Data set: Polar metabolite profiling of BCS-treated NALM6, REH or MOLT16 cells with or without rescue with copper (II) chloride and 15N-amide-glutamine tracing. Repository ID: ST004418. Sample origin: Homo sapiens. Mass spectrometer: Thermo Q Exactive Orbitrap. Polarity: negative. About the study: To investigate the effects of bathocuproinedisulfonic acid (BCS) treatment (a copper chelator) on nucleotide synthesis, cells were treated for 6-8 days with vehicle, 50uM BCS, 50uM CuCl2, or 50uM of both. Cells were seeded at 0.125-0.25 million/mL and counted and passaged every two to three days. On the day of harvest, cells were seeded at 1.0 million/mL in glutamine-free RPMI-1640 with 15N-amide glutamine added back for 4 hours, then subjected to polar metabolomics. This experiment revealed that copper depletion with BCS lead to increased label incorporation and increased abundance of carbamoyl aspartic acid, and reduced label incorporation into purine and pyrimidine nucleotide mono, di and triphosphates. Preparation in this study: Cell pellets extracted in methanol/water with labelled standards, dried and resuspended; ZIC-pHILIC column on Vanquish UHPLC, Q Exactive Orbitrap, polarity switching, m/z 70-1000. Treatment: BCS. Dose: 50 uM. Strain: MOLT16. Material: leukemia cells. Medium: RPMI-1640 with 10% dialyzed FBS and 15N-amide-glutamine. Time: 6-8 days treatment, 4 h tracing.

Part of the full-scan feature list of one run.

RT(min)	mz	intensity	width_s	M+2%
8.40	134.991	5.1e5	13	-
8.40	403.061	3.9e5	7	-
8.40	138.004	3.4e5	7	-
8.40	391.002	3.1e5	7	-
8.40	234.063	2.4e5	7	-
8.40	331.049	2.2e5	9	-
8.40	248.078	1.9e5	10	-
8.40	310.057	1.7e5	6	-
8.42	336.063	2.2e6	7	-
8.42	334.059	1.7e6	5	-
8.42	174.042	1.5e6	18	-
8.42	195.812	1.4e6	4	-
8.42	362.055	1.3e6	5	-
8.42	353.054	1.3e6	8	-
8.42	291.054	1.2e6	4	-
8.42	357.058	1.2e6	7	-
8.42	160.993	1.1e6	6	-
8.42	277.038	1.1e6	3	52
8.42	348.058	1.1e6	14	53
8.42	381.049	1.0e6	4	-
8.42	323.043	9.9e5	6	-
8.42	199.806	9.8e5	6	-
8.42	124.000	9.5e5	7	-
8.42	338.063	8.8e5	4	-
8.42	262.063	7.3e5	5	-
8.42	249.043	7.2e5	4	-
8.42	288.042	6.9e5	12	-
8.42	239.004	6.9e5	3	-
8.42	277.057	6.7e5	7	-
8.42	307.990	6.2e5	7	12
8.42	325.096	6.2e5	7	-
8.42	382.966	6.0e5	3	-
8.42	323.063	5.8e5	7	-
8.42	333.063	5.8e5	4	-
8.42	202.037	5.5e5	9	-
8.42	291.073	5.3e5	9	-
8.42	249.026	5.1e5	5	-
8.42	276.988	5.0e5	7	-
8.42	428.096	4.9e5	8	-
8.42	449.075	4.8e5	3	-
8.42	247.028	4.8e5	3	-
8.42	305.033	4.8e5	4	-
8.42	380.987	4.5e5	3	-
8.42	352.058	4.4e5	3	-
8.42	230.068	4.4e5	7	-
8.42	302.052	4.3e5	8	43
8.42	171.031	4.3e5	6	-
8.42	353.090	4.3e5	8	-
8.42	165.068	4.2e5	7	-
8.42	259.047	4.1e5	4	-
8.42	378.049	4.0e5	6	-
8.42	290.070	3.9e5	4	-
8.42	189.022	3.9e5	10	-
8.42	356.111	3.8e5	7	-
8.42	161.028	3.6e5	9	-
8.42	290.057	3.5e5	3	-
8.42	367.070	3.2e5	3	-
8.42	377.054	3.2e5	3	-
8.42	185.010	3.1e5	7	-
8.42	293.070	3.0e5	3	-
8.42	318.064	2.7e5	6	-
8.42	352.070	2.7e5	6	-
8.42	233.012	2.7e5	5	-
8.42	189.042	2.7e5	7	-
8.42	409.100	2.5e5	7	-
8.42	380.053	2.4e5	7	-
8.42	325.059	2.4e5	7	-
8.42	141.021	2.3e5	9	-
8.42	185.988	2.3e5	7	-
8.42	266.999	2.3e5	3	-
8.42	247.064	2.2e5	3	-
8.42	152.037	2.2e5	6	-
8.42	260.993	2.2e5	17	-
8.42	347.043	2.1e5	4	-
8.42	245.972	2.1e5	5	-
8.42	510.017	2.0e5	5	-
8.42	163.053	2.0e5	4	-
8.42	383.065	2.0e5	6	-
8.42	346.059	2.0e5	3	-
8.42	477.071	1.9e5	9	-
8.42	262.038	1.9e5	3	-
8.42	364.070	1.8e5	6	-
8.42	340.079	1.8e5	3	-
8.42	342.022	1.7e5	7	-
8.42	405.008	1.7e5	3	-
8.42	255.063	1.7e5	6	-
8.42	405.085	1.6e5	4	-
8.42	479.086	1.6e5	4	-
8.42	375.039	1.6e5	7	-
8.42	262.075	1.6e5	6	-
8.42	401.058	1.6e5	6	-
8.44	361.058	2.4e5	9	-
8.45	200.021	4.3e5	15	-
8.45	226.013	3.4e5	6	-
8.45	156.032	3.1e5	10	-
8.45	286.058	2.8e5	6	-
8.45	305.016	2.1e5	15	-
8.45	322.048	2.1e5	11	-
8.45	343.052	2.0e5	6	-
8.45	123.011	1.7e5	10	-
